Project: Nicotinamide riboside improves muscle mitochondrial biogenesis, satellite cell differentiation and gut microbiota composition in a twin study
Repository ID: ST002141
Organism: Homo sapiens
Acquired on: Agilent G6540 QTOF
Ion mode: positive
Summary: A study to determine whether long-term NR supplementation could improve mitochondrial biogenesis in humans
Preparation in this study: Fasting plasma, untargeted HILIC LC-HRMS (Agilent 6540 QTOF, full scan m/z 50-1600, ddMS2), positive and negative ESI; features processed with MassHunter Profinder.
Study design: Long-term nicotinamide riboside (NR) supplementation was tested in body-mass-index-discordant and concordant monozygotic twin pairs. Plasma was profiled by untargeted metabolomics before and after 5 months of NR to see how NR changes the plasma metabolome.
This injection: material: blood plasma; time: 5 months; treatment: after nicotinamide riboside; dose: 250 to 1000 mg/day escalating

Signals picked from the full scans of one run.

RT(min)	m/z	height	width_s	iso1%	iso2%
12.18	344.228	6.0e2	15	-	-
12.18	121.087	5.0e2	6	-	-
12.18	224.128	4.9e2	5	-	-
12.18	184.145	4.7e2	7	-	-
12.18	279.157	4.5e2	6	-	-
12.19	239.151	9.5e2	6	-	-
12.19	206.188	5.9e2	9	-	-
12.19	131.081	5.4e2	6	-	-
12.19	566.569	5.1e2	36	-	-
12.19	311.183	5.0e2	10	-	-
12.19	174.128	4.4e2	7	-	-
12.19	680.513	4.3e2	5	-	-
12.20	251.185	6.0e2	7	-	-
12.20	244.264	6.0e2	15	-	-
12.20	337.144	5.1e2	7	-	-
12.20	202.181	4.7e2	8	-	-
12.20	260.162	4.3e2	8	-	-
12.21	214.183	7.1e2	10	-	-
12.21	410.347	5.6e2	13	-	-
12.22	255.206	6.2e2	4	-	-
12.22	200.165	5.6e2	13	-	-
12.23	484.405	5.7e2	7	-	-
12.23	225.194	5.4e2	8	-	-
12.23	169.086	4.6e2	11	-	-
12.23	452.356	4.2e2	8	-	-
12.23	201.102	3.9e2	5	-	-
12.24	394.167	4.9e2	6	-	-
12.24	407.340	4.5e2	5	-	-
12.24	170.155	3.9e2	6	-	-
12.25	334.308	8.6e2	29	-	-
12.25	394.318	4.1e2	4	-	-
12.26	193.140	6.1e2	4	-	-
12.26	484.398	4.8e2	9	-	-
12.26	268.137	4.6e2	4	-	-
12.26	227.211	4.0e2	8	-	-
12.26	396.326	3.9e2	5	-	-
12.27	245.195	6.6e2	9	-	-
12.27	127.085	5.9e2	2	-	-
12.27	252.208	4.2e2	14	-	-
12.28	266.222	9.7e2	10	-	-
12.28	213.142	9.3e2	18	-	-
12.28	364.307	7.0e2	9	-	-
12.28	92.933	6.1e2	7	-	-
12.28	572.461	5.7e2	8	-	-
12.28	453.352	4.1e2	7	-	-
12.28	410.373	3.9e2	5	-	-
12.29	227.170	1.6e3	7	-	-
12.29	122.055	1.1e3	14	-	-
12.30	408.331	4.8e2	23	-	-
12.30	346.130	4.3e2	12	-	-
12.31	242.223	1.0e3	5	-	-
12.31	429.339	5.5e2	10	-	-
12.31	280.242	5.4e2	5	-	-
12.31	133.103	4.4e2	3	-	-
12.31	198.184	4.1e2	13	-	-
12.31	421.353	3.8e2	9	-	-
12.32	156.113	7.3e2	11	-	-
12.32	392.287	4.9e2	16	-	-
12.32	424.324	4.5e2	3	-	-
12.32	149.022	4.5e2	12	-	-
12.32	367.377	4.1e2	6	-	-
12.33	114.092	1.0e3	10	-	-
12.33	508.543	4.9e2	10	-	-
12.33	226.125	4.2e2	11	-	-
12.34	185.165	5.4e2	17	-	-
12.34	145.078	3.9e2	2	-	-
12.34	400.305	3.8e2	5	-	-
12.35	528.435	5.3e2	17	-	-
12.35	107.070	4.4e2	9	-	-
12.36	211.142	5.2e2	23	-	-
12.36	143.154	4.5e2	5	-	-
12.38	300.198	5.8e2	6	-	-
12.38	514.420	5.1e2	6	-	-
12.38	125.070	4.7e2	10	-	-
12.39	122.080	8.1e2	6	-	-
12.39	133.077	6.5e2	6	-	-
12.39	372.345	5.9e2	4	-	-
12.39	226.121	5.2e2	4	-	-
12.39	325.199	5.1e2	4	-	-
12.39	184.143	4.9e2	4	-	-
12.39	267.227	3.8e2	5	-	-
12.39	409.333	3.8e2	6	-	-
12.40	152.099	6.2e2	6	-	-
12.41	498.404	6.8e2	7	-	-
12.41	277.201	6.3e2	3	-	-
12.41	349.293	4.8e2	7	-	-
12.42	256.171	4.7e2	4	-	-
12.42	408.333	4.6e2	4	-	-
12.42	528.409	4.5e2	5	-	-
12.44	337.143	6.0e2	9	-	-
12.44	566.573	5.4e2	2	-	-
